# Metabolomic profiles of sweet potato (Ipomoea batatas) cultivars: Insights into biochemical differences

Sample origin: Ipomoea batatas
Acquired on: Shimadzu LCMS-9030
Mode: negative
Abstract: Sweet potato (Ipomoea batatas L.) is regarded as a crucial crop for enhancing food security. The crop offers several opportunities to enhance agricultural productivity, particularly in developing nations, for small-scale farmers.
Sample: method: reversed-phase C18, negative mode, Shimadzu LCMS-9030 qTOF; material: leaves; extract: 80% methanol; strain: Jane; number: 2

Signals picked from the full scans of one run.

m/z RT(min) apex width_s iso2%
447.8858 8.01 1.7e3 4 -
489.2796 8.01 1.2e3 4 -
421.5048 8.01 1.0e3 2 -
447.8397 8.01 1.7e3 3 -
546.1674 8.01 1.1e3 2 -
381.2321 8.02 2.7e3 8 -
530.1751 8.02 2.2e3 7 -
949.5677 8.02 1.6e3 11 -
546.1731 8.02 1.5e3 6 -
449.7150 8.02 1.3e3 17 -
422.3616 8.02 3.3e3 7 -
447.9174 8.02 2.9e3 16 -
448.7404 8.02 2.9e3 8 -
448.7655 8.02 2.6e3 17 -
448.5130 8.02 2.5e3 19 -
550.1779 8.02 1.3e3 4 -
447.6369 8.02 2.7e3 16 -
448.6185 8.02 2.6e3 17 -
448.5399 8.02 2.4e3 18 -
448.1641 8.02 2.2e3 5 -
421.9417 8.02 2.1e3 1 -
447.5468 8.02 1.8e3 2 -
349.2055 8.02 1.0e3 5 -
447.7452 8.03 3.0e3 3 -
461.2678 8.03 2.6e3 6 -
448.5903 8.03 2.5e3 17 -
421.6093 8.03 1.3e3 7 -
449.5168 8.03 1.2e3 5 -
423.4910 8.03 1.1e3 2 -
265.1481 8.03 9.5e2 11 -
448.0147 8.03 3.3e3 5 -
448.7167 8.03 2.6e3 18 -
447.8698 8.03 2.4e3 4 -
448.1454 8.03 1.8e3 16 -
449.5978 8.03 1.6e3 4 -
448.9623 8.03 1.2e3 8 36
450.0690 8.03 1.1e3 18 -
447.5655 8.04 2.4e3 16 -
448.8561 8.04 2.3e3 16 -
185.0218 8.04 2.2e3 16 -
447.6207 8.04 2.2e3 16 -
448.9909 8.04 1.5e3 6 -
423.1207 8.04 1.1e3 9 -
445.3823 8.04 8.8e2 2 -
447.9403 8.04 3.6e3 15 -
447.7918 8.04 1.6e3 9 -
576.1780 8.04 1.2e3 16 -
450.1381 8.04 1.1e3 11 -
421.9129 8.04 1.1e3 2 -
423.0189 8.04 9.8e2 9 -
447.4667 8.04 3.0e3 2 -
422.5884 8.04 1.5e3 7 -
423.0931 8.04 1.3e3 5 -
450.1031 8.04 1.1e3 6 -
422.8493 8.04 9.1e2 7 -
449.7784 8.04 8.9e2 4 -
422.7049 8.05 1.9e3 7 -
421.8795 8.05 1.8e3 3 -
422.0527 8.05 1.7e3 2 -
550.1730 8.05 1.3e3 8 -
422.8231 8.05 1.1e3 6 -
421.7727 8.05 9.6e2 2 -
422.1441 8.05 2.0e3 3 -
422.6800 8.05 1.6e3 8 -
422.5353 8.05 1.6e3 9 -
964.3936 8.05 9.0e2 3 -
447.4956 8.05 3.5e3 15 -
421.8567 8.05 2.3e3 4 -
540.1364 8.05 1.8e3 7 -
421.4441 8.05 1.1e3 3 -
422.4127 8.05 1.1e3 5 -
542.1355 8.05 9.7e2 8 -
423.5991 8.05 9.4e2 9 -
311.1688 8.06 1.6e3 9 -
421.9827 8.06 9.6e2 3 -
462.2720 8.06 8.9e2 6 -
421.7507 8.06 2.5e3 2 -
422.4863 8.06 1.7e3 11 -
422.6083 8.06 1.6e3 7 -
447.8999 8.06 1.2e3 2 -
421.6248 8.06 1.1e3 5 -
422.9534 8.06 9.5e2 9 -
491.2310 8.06 9.4e2 6 -
423.1494 8.06 8.9e2 8 -
303.2001 8.07 1.8e3 8 -
422.4600 8.07 1.8e3 8 -
562.1633 8.07 1.4e3 13 -
184.9845 8.07 1.1e3 1 -
421.5370 8.07 2.2e3 4 -
504.1599 8.07 1.6e3 7 -
422.7605 8.07 1.4e3 9 -
423.6586 8.07 9.8e2 2 -
422.3872 8.07 2.0e3 8 -
422.5626 8.07 1.8e3 8 -
422.7324 8.07 1.7e3 8 -
422.5108 8.07 1.5e3 7 -
447.6054 8.07 1.3e3 3 -
423.0471 8.07 1.1e3 7 -
449.6004 8.07 1.0e3 2 -
448.1312 8.07 9.7e2 3 -
421.6978 8.08 1.6e3 6 -
625.1995 8.08 1.2e3 13 -
519.1671 8.08 1.1e3 8 -
448.0857 8.08 9.7e2 2 -
447.9784 8.08 9.1e2 2 -
421.6700 8.08 2.4e3 6 -
423.3479 8.08 9.7e2 4 -
505.1617 8.08 8.8e2 4 -
422.7933 8.08 1.3e3 7 -
423.6261 8.08 8.9e2 4 -
422.6325 8.09 1.8e3 9 -
447.8870 8.09 1.7e3 2 -
421.5947 8.09 1.5e3 7 -
422.9861 8.09 1.1e3 8 -
447.4345 8.09 1.0e3 1 -
523.1646 8.09 2.5e3 10 -
422.3440 8.09 1.4e3 3 -
422.6580 8.10 2.0e3 7 -
409.3114 8.10 1.4e3 8 -
449.5953 8.10 1.4e3 2 -
421.6403 8.10 1.3e3 3 -
447.7598 8.10 1.7e3 1 -
421.8201 8.11 9.1e2 2 -
422.9243 8.11 9.0e2 10 -
421.6850 8.11 8.9e2 2 -
447.9065 8.11 1.9e3 2 -
422.0742 8.11 1.3e3 4 -
506.2142 8.11 1.1e3 27 -
444.3590 8.11 1.0e3 1 -
458.3753 8.11 9.4e2 4 -
480.2270 8.11 3.2e3 6 -
557.2119 8.11 2.5e3 17 -
421.7452 8.11 1.8e3 6 -
448.0522 8.11 1.1e3 6 -
481.1924 8.11 9.0e2 5 -
422.0128 8.12 1.3e3 2 -
447.9775 8.12 1.8e3 2 -
575.1707 8.12 1.5e3 14 -
421.8521 8.12 1.4e3 3 -
421.7591 8.12 1.0e3 2 -
482.2240 8.13 1.4e3 5 -
421.9139 8.13 1.4e3 3 -
421.9382 8.13 1.7e3 2 -
654.3060 8.13 1.4e3 6 -
448.1173 8.13 9.9e2 2 -
422.1066 8.13 9.1e2 3 -
447.7439 8.13 2.3e3 2 -
421.8974 8.14 2.1e3 1 -
422.0598 8.14 1.1e3 4 -
447.2056 8.14 9.3e2 1 -
422.3614 8.14 2.1e3 6 -
421.7745 8.14 1.6e3 3 -
447.9128 8.14 1.5e3 1 -
447.8199 8.14 1.9e3 3 -
756.5091 8.14 8.8e2 10 -
448.3594 8.15 2.8e3 1 -
422.1789 8.15 1.4e3 9 -
422.0427 8.15 1.2e3 4 -
448.2237 8.15 1.1e3 5 -
421.1871 8.15 1.0e3 4 -
447.5590 8.15 9.9e2 4 -
421.8789 8.15 1.3e3 3 -
627.2391 8.15 1.2e3 10 -
447.7104 8.16 2.5e3 2 -
421.5660 8.16 1.7e3 2 -
421.9908 8.16 1.5e3 2 -
422.3851 8.16 1.5e3 3 -
614.2475 8.16 1.4e3 6 -
447.7792 8.16 1.0e3 2 -
447.4874 8.17 1.8e3 4 -
689.2406 8.17 9.1e2 7 -
519.2143 8.17 2.2e3 14 -
421.7538 8.17 1.9e3 2 -
447.9960 8.17 1.3e3 3 -
448.4075 8.17 1.2e3 3 -
447.4800 8.17 1.8e3 2 -
279.1385 8.17 9.4e2 1 -
660.2581 8.18 1.3e3 12 -
447.4548 8.18 1.2e3 5 -
448.3476 8.18 9.9e2 3 -
691.1876 8.18 9.5e2 7 -
613.2446 8.18 2.7e3 8 -
681.2333 8.18 1.6e3 9 -
541.1958 8.18 1.2e3 14 -
421.4455 8.19 1.5e3 1 -
421.5953 8.19 1.1e3 2 -
447.3517 8.19 1.2e3 4 -
561.1554 8.20 1.1e3 11 -
421.8319 8.20 2.2e3 1 -
421.7557 8.20 1.2e3 1 -
421.9864 8.20 1.2e3 2 -
479.1955 8.20 1.8e3 17 -
421.4767 8.21 1.1e3 3 -
421.4382 8.21 1.0e3 2 -
447.4728 8.21 9.8e2 1 -
541.3190 8.21 1.1e3 6 -
422.3375 8.22 1.2e3 3 -
421.8047 8.22 1.0e3 2 -
421.7694 8.22 1.2e3 1 -
421.3315 8.22 9.2e2 8 -
422.3834 8.22 1.0e3 4 -
447.4759 8.23 1.3e3 2 -
279.1767 8.23 9.7e2 2 -
447.5031 8.24 1.0e3 3 -
279.1692 8.24 1.4e3 4 -
421.5051 8.24 9.0e2 3 -
447.3759 8.25 2.1e3 5 -
421.8068 8.25 1.2e3 2 -
817.5041 8.26 1.1e3 27 -
422.3395 8.26 1.2e3 2 -
469.2849 8.26 9.7e2 8 -
447.3892 8.26 3.0e3 4 -
255.1772 8.27 1.0e3 1 -
424.3611 8.27 1.0e3 2 -
559.2281 8.29 1.5e3 10 -
816.5035 8.30 2.7e3 23 -
492.2434 8.30 1.5e3 16 -
255.1778 8.31 1.2e3 1 -
481.2098 8.32 1.2e3 8 -
421.3718 8.33 2.0e3 2 -
423.3771 8.35 3.2e3 2 -
429.3018 8.35 2.1e3 4 -
473.2681 8.35 1.0e3 9 -
756.5102 8.37 1.8e3 17 -
421.3563 8.37 1.6e3 1 -
423.3483 8.37 9.6e2 4 -
670.5642 8.40 1.2e3 13 -
757.5133 8.41 9.9e2 13 -
660.5349 8.41 9.8e2 16 -
691.4357 8.42 2.0e3 18 -
311.1685 8.42 9.6e2 14 -
874.5265 8.43 1.8e3 16 -
583.3171 8.43 1.1e3 4 -
321.2108 8.44 1.2e3 12 -
777.5499 8.45 2.1e3 17 -
788.5819 8.45 1.4e3 7 -
328.2943 8.45 1.0e3 5 -
778.5460 8.45 2.0e3 16 -
741.5733 8.45 1.7e3 16 -
779.5484 8.46 9.4e2 11 -
423.3615 8.47 1.0e3 12 -
409.3118 8.48 2.5e3 5 -
193.0505 8.48 1.5e3 8 -
423.3907 8.48 1.0e3 6 -
341.2702 8.50 1.6e3 4 -
423.3772 8.51 2.3e3 1 -
449.4115 8.54 1.8e3 8 -
518.2609 8.56 2.4e3 7 -
402.1643 8.57 2.1e3 4 -
413.1951 8.57 1.0e3 11 -
653.2302 8.57 9.6e2 6 -
470.1984 8.58 2.0e3 9 -
549.1939 8.58 1.4e3 8 -
708.4656 8.58 9.1e2 8 -
412.1927 8.58 2.4e3 11 -
316.9481 8.58 1.1e3 8 -
650.4596 8.58 3.3e3 4 24
585.2434 8.59 1.3e3 10 -
452.9241 8.60 9.9e2 8 -
384.1929 8.60 3.0e3 7 -
112.9853 8.60 1.8e3 7 -
384.9360 8.60 1.0e3 8 -
431.1955 8.60 2.2e3 8 -
248.9606 8.60 1.3e3 11 -
433.1915 8.60 1.0e3 9 -
779.5477 8.62 9.0e2 3 -
507.2266 8.62 8.8e2 16 -
736.4937 8.68 2.7e3 26 -
669.4581 8.69 9.6e2 7 -
737.4970 8.70 1.3e3 20 -
960.3988 8.72 1.7e3 10 -
966.3927 8.73 3.2e3 10 -
998.3735 8.73 1.7e3 9 -
965.3979 8.73 9.8e2 11 -
480.3103 8.74 2.1e3 10 -
996.3743 8.74 9.4e2 10 -
962.3965 8.74 3.2e3 10 -
766.5263 8.75 1.1e3 13 -
449.3947 8.76 2.3e3 2 -
764.5289 8.77 1.1e3 10 -
968.3911 8.77 1.8e3 10 -
515.3538 8.78 1.6e3 7 -
395.2256 8.80 8.9e2 5 -
449.3804 8.80 9.0e2 2 -
411.2916 8.85 1.1e3 4 -
341.3065 8.91 9.6e2 6 -
473.1717 8.92 9.3e2 1 -
515.2790 8.93 1.7e3 14 -
709.3377 8.94 1.4e3 8 -
475.2856 8.97 3.0e3 13 -
605.2779 8.97 1.3e3 5 -
476.2866 8.98 1.1e3 8 -
531.2430 9.03 9.0e2 5 -
517.2942 9.09 8.8e2 8 -
536.3887 9.14 2.0e3 117 -
537.3875 9.20 9.9e2 33 -
686.4861 9.27 2.3e3 66 -
610.3970 9.30 1.0e3 7 -
611.3926 9.30 1.0e3 7 -
661.2770 9.31 3.2e3 96 -
609.3937 9.31 2.0e3 7 -
662.2804 9.32 1.2e3 33 -
525.3573 9.34 9.1e2 30 -
356.3254 9.42 2.6e3 5 -
961.6119 9.43 1.7e3 11 -
465.3049 9.44 1.0e3 11 -
423.3097 9.44 1.1e3 6 -
831.5046 9.46 2.9e3 32 -
832.5079 9.50 1.5e3 30 -
687.4922 9.52 1.1e3 44 -
711.5163 9.52 9.8e2 1 -
756.5282 9.52 2.2e3 5 -
537.3860 9.53 8.8e2 6 -
710.5233 9.53 9.5e2 5 -
746.4998 9.54 1.1e3 6 -
413.3066 9.55 2.2e3 6 -
597.3937 9.56 1.9e3 6 -
598.3968 9.57 9.5e2 7 -
979.5643 9.57 8.9e2 6 -
599.3925 9.57 1.0e3 5 -
620.4259 9.60 1.2e3 6 -
833.5182 9.71 1.4e3 34 -
458.3754 9.73 1.7e3 65 -
549.4018 9.76 1.9e3 93 -
550.4046 9.85 9.0e2 56 -
477.2990 9.89 1.7e3 12 -
451.2833 9.90 1.7e3 11 -
786.6118 9.96 3.0e3 13 -
824.5880 9.99 1.7e3 14 -
537.3875 10.00 9.2e2 40 -
525.3571 10.00 8.9e2 10 -
822.5880 10.00 3.0e3 16 -
833.6207 10.01 2.6e3 14 -
919.5660 10.01 1.5e3 14 -
265.1482 10.02 8.9e2 23 -
623.4444 10.02 1.5e3 12 -
918.5639 10.03 2.2e3 16 -
675.3585 10.03 9.8e2 13 -
613.4079 10.04 2.8e3 8 -
614.4108 10.06 1.2e3 8 -
839.4998 10.11 1.2e3 23 -
981.7932 10.14 1.3e3 1 -
703.3560 10.14 1.0e3 7 -
982.7828 10.14 1.2e3 4 -
982.7339 10.16 1.5e3 1 -
982.7502 10.16 1.5e3 2 -
981.7948 10.17 9.9e2 4 -
982.7746 10.17 1.4e3 3 -
670.4552 10.18 9.1e2 28 -
621.3067 10.21 1.6e3 8 -
947.5978 10.24 9.7e2 15 -
851.6228 10.26 1.2e3 15 -
984.5909 10.26 1.0e3 5 -
669.4518 10.27 1.8e3 51 -
946.5951 10.27 1.4e3 18 -
815.6464 10.27 1.0e3 18 -
713.5365 10.27 1.6e3 1 -
852.6201 10.28 1.2e3 12 -
861.6523 10.28 1.8e3 18 -
833.5175 10.28 9.2e2 4 -
850.6193 10.29 2.1e3 17 -
814.6434 10.30 2.0e3 14 -
860.6486 10.31 3.1e3 19 -
776.5373 10.33 9.0e2 8 -
714.5435 10.35 2.2e3 14 -
808.5362 10.35 1.4e3 12 -
826.5314 10.35 3.1e3 13 -
812.4640 10.35 1.5e3 13 -
775.5350 10.35 1.5e3 11 -
811.5189 10.35 1.0e3 12 -
311.2018 10.36 1.8e3 96 -
830.4747 10.36 1.5e3 12 -
810.5153 10.37 2.0e3 14 -
813.4673 10.37 9.6e2 12 -
758.6894 10.38 1.2e3 4 -
758.7308 10.38 8.9e2 2 -
842.4957 10.38 9.5e2 10 -
316.9483 10.39 9.6e2 7 -
758.7303 10.41 1.2e3 2 -
831.4865 10.47 1.3e3 6 -
819.5274 10.59 1.3e3 7 -
713.5140 10.70 1.3e3 31 -
789.5182 10.72 1.1e3 8 -
339.2003 10.78 9.0e2 25 -
987.6286 10.82 9.7e2 14 -
383.3535 10.91 2.6e3 9 -
784.5598 10.96 1.3e3 8 -
819.5276 10.98 1.1e3 9 -
705.4516 10.99 1.8e3 20 -
695.4662 11.04 1.8e3 16 -
983.5969 11.07 2.0e3 8 -
742.5485 11.07 9.4e2 8 -
706.4549 11.10 9.3e2 17 -
693.4515 11.13 1.6e3 12 -
117.9279 11.21 8.8e2 7 -
134.8943 11.24 1.9e3 9 -
242.9435 11.41 9.0e2 16 -
174.9558 11.45 2.8e3 18 -
168.8359 11.47 1.0e3 11 -
170.8329 11.48 1.5e3 19 -
